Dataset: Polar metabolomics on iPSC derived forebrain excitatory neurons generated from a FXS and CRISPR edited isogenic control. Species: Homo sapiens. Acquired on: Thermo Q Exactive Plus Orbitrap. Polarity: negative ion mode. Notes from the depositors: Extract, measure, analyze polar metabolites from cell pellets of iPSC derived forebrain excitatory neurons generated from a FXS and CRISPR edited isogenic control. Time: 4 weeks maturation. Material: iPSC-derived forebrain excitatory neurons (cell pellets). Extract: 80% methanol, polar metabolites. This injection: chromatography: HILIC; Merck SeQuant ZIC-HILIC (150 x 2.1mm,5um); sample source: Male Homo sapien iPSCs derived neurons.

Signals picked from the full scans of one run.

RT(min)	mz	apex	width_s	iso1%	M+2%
0.47	211.081	5.0e4	9	-	-
0.47	165.030	4.0e4	9	-	-
0.50	192.088	6.9e4	10	-	-
0.50	108.027	5.1e4	13	-	-
0.50	132.867	5.0e4	15	-	-
0.50	125.054	4.5e4	16	-	-
0.50	188.065	4.4e4	19	-	-
0.50	181.072	3.7e4	7	-	-
0.50	178.081	3.6e4	9	-	-
0.52	229.084	1.5e5	70	-	-
0.52	195.067	8.6e4	45	-	-
0.52	175.025	6.8e4	67	-	-
0.52	129.045	6.8e4	20	-	-
0.52	112.003	6.3e4	42	-	-
0.52	163.050	6.2e4	25	-	-
0.52	144.043	6.1e4	7	-	-
0.52	182.056	5.7e4	15	-	-
0.52	115.039	5.6e4	33	-	-
0.52	202.109	4.9e4	6	-	-
0.52	166.017	4.5e4	6	-	-
0.52	232.120	4.4e4	4	-	-
0.52	154.025	4.4e4	12	-	-
0.52	156.031	4.4e4	7	-	-
0.52	192.041	4.0e4	9	-	-
0.52	248.973	3.7e4	10	-	-
0.55	178.025	4.7e4	7	-	-
0.55	254.076	3.6e4	17	-	-
0.57	76.987	9.2e4	39	-	-
0.57	85.003	5.1e4	10	-	-
0.57	134.894	5.0e4	23	-	-
0.57	198.041	4.4e4	9	-	-
0.57	168.077	4.0e4	7	-	-
0.57	126.055	3.9e4	7	-	-
0.57	261.111	3.1e4	4	-	-
0.59	171.102	6.7e4	79	-	-
0.62	121.029	1.8e5	15	-	-
0.62	71.012	5.0e4	9	-	-
0.62	92.974	4.4e4	15	-	-
0.64	165.018	6.2e4	9	-	-
0.64	208.062	5.8e4	15	-	-
0.64	220.101	5.1e4	10	-	-
0.64	94.037	4.8e4	13	-	-
0.64	244.906	3.6e4	4	-	-
0.64	299.126	3.1e4	4	-	-
0.67	172.957	6.8e4	58	-	-
0.67	145.059	5.9e4	25	-	-
0.67	122.966	5.8e4	33	-	-
0.67	204.052	4.7e4	12	-	-
0.69	166.017	5.6e4	6	-	-
0.69	148.014	5.0e4	25	-	-
0.69	214.092	4.3e4	10	-	-
0.74	135.044	5.2e4	22	-	-
0.74	96.019	4.8e4	7	-	-
0.74	143.070	4.3e4	17	-	-
0.74	106.005	3.9e4	10	-	-
0.74	77.013	3.6e4	6	-	-
0.76	151.014	4.3e4	28	-	-
0.76	166.025	3.6e4	9	-	-
0.79	91.012	4.0e4	9	-	-
0.81	106.036	1.3e5	22	-	-
0.81	106.044	1.1e5	28	-	-
0.81	186.067	6.2e4	41	-	-
0.81	171.030	6.0e4	63	-	-
0.81	190.081	5.9e4	26	-	-
0.81	197.046	5.0e4	13	-	-
0.81	204.052	4.8e4	9	-	-
0.81	188.046	4.6e4	9	-	-
0.81	256.120	4.6e4	20	-	-
0.81	162.041	4.5e4	12	-	-
0.81	174.049	4.2e4	12	-	-
0.81	207.052	4.1e4	6	-	-
0.81	163.050	3.9e4	7	-	-
0.81	160.014	3.9e4	7	-	-
0.81	229.120	3.3e4	4	-	-
0.81	242.116	3.2e4	4	-	-
0.84	179.093	5.3e4	31	-	-
0.84	182.056	4.4e4	6	-	-
0.84	185.057	4.3e4	6	-	-
0.84	165.018	4.2e4	9	-	-
0.84	178.025	4.1e4	7	-	-
0.84	185.070	4.1e4	9	-	-
0.86	219.052	4.4e4	6	-	-
0.86	85.998	3.6e4	10	-	-
0.86	77.013	3.6e4	10	-	-
0.88	121.028	1.9e5	13	-	-
0.88	154.025	3.8e4	6	-	-
0.91	166.017	6.0e4	16	-	-
0.93	132.867	6.0e4	9	-	-
0.93	137.939	5.6e4	25	-	-
0.93	130.929	3.8e4	10	-	-
0.96	117.020	2.6e5	6	-	-
0.96	157.086	4.5e4	19	-	-
0.98	85.039	7.4e4	12	-	-
0.98	217.109	4.4e4	6	-	-
0.98	141.091	4.0e4	6	-	-
1.01	255.088	4.3e4	4	-	-
1.03	174.049	4.9e4	9	-	-
1.03	235.083	3.3e4	4	-	-
1.05	222.078	1.1e5	12	-	-
1.05	141.020	1.1e5	10	-	-
1.05	92.013	9.1e4	41	-	-
1.05	187.098	8.8e4	76	-	-
1.05	215.105	8.7e4	28	-	-
1.05	176.065	8.4e4	65	-	-
1.05	119.048	7.7e4	96	-	-
1.05	208.062	7.6e4	19	-	-
1.05	192.077	7.6e4	54	-	-
1.05	192.088	7.5e4	16	-	-
1.05	129.045	7.2e4	10	-	-
1.05	122.024	7.2e4	71	-	-
1.05	153.066	6.9e4	28	-	-
1.05	174.030	6.7e4	31	-	-
1.05	103.029	6.6e4	31	-	-
1.05	207.052	6.5e4	17	-	-
1.05	178.081	6.4e4	20	-	-
1.05	110.071	6.3e4	79	-	-
1.05	151.025	6.3e4	9	-	-
1.05	188.046	6.3e4	19	-	-
1.05	125.071	6.2e4	71	-	-
1.05	173.065	6.2e4	28	-	-
1.05	214.092	6.1e4	7	-	-
1.05	204.052	6.0e4	10	-	-
1.05	280.132	5.9e4	10	-	-
1.05	148.014	5.2e4	7	-	-
1.05	256.120	4.7e4	6	-	-
1.05	151.039	4.7e4	6	-	-
1.05	233.104	4.6e4	4	-	-
1.05	188.065	4.5e4	6	-	-
1.05	229.109	4.5e4	4	-	-
1.05	94.037	4.4e4	10	-	-
1.05	269.079	4.3e4	6	-	-
1.05	139.006	4.2e4	7	-	-
1.05	161.054	3.9e4	15	-	-
1.05	167.107	3.9e4	15	-	-
1.05	242.116	3.9e4	4	-	-
1.05	112.998	3.9e4	9	-	-
1.05	309.122	3.8e4	4	-	-
1.05	295.131	3.8e4	4	-	-
1.05	238.093	3.7e4	4	-	-
1.05	228.100	3.6e4	7	-	-
1.05	251.069	3.5e4	6	-	-
1.05	310.106	3.5e4	4	-	-
1.05	262.085	3.5e4	7	-	-
1.08	72.008	6.4e4	68	-	-
1.13	136.990	5.1e4	12	-	-
1.13	92.974	5.0e4	7	-	-
1.13	112.984	4.4e4	12	-	-
1.15	197.057	8.6e4	25	-	-
1.15	188.082	8.1e4	38	-	-
1.15	172.957	7.3e4	13	-	-
1.15	124.059	6.5e4	54	-	-
1.15	175.098	6.0e4	48	-	-
1.15	83.032	5.9e4	41	-	-
1.15	179.093	5.8e4	12	-	-
1.15	181.072	5.2e4	10	-	-
1.15	93.019	5.2e4	17	-	-
1.15	174.086	5.2e4	29	-	-
1.15	143.070	4.8e4	13	-	-
1.15	223.083	3.7e4	4	-	-
1.15	279.112	3.4e4	12	-	-
1.15	262.095	3.4e4	4	-	-
1.15	298.106	3.2e4	7	-	-
1.18	117.020	2.6e5	17	-	-
1.18	186.041	7.8e4	80	-	-
1.18	215.057	7.5e4	65	-	-
1.18	164.057	7.0e4	28	-	-
1.18	109.051	6.9e4	20	-	-
1.18	155.045	6.6e4	47	-	-
1.18	127.014	6.4e4	55	-	-
1.18	147.075	5.7e4	29	-	-
1.18	163.025	5.3e4	10	-	-
1.18	162.041	5.1e4	13	-	-
1.18	197.046	4.8e4	10	-	-
1.18	195.052	4.0e4	9	-	-
1.18	185.070	4.0e4	6	-	-
1.20	188.939	3.7e4	13	-	-
1.22	79.956	8.3e4	45	-	-
1.22	96.968	6.5e4	38	-	-
1.22	130.929	5.4e4	38	-	-
1.22	220.101	4.4e4	10	-	-
1.22	135.044	4.2e4	12	-	-
1.25	121.029	1.7e5	15	-	-
1.25	122.966	6.1e4	25	-	-
1.25	139.006	4.7e4	10	-	-
1.27	142.050	6.5e4	51	-	-
1.27	221.104	5.3e4	23	-	-
1.30	179.093	4.7e4	10	-	-
1.30	188.065	4.2e4	10	-	-
1.30	178.025	3.9e4	9	-	-
1.32	106.037	8.3e4	6	-	-
1.32	163.069	5.9e4	45	-	-
1.32	192.088	4.8e4	6	-	-
1.32	125.054	4.1e4	9	-	-
1.32	165.066	4.1e4	10	-	-
1.32	190.081	4.0e4	10	-	-
1.32	174.049	3.4e4	7	-	-
1.32	126.055	3.3e4	6	-	-
1.35	157.086	4.7e4	29	-	-
1.35	94.037	4.6e4	15	-	-
1.35	204.052	4.2e4	7	-	-
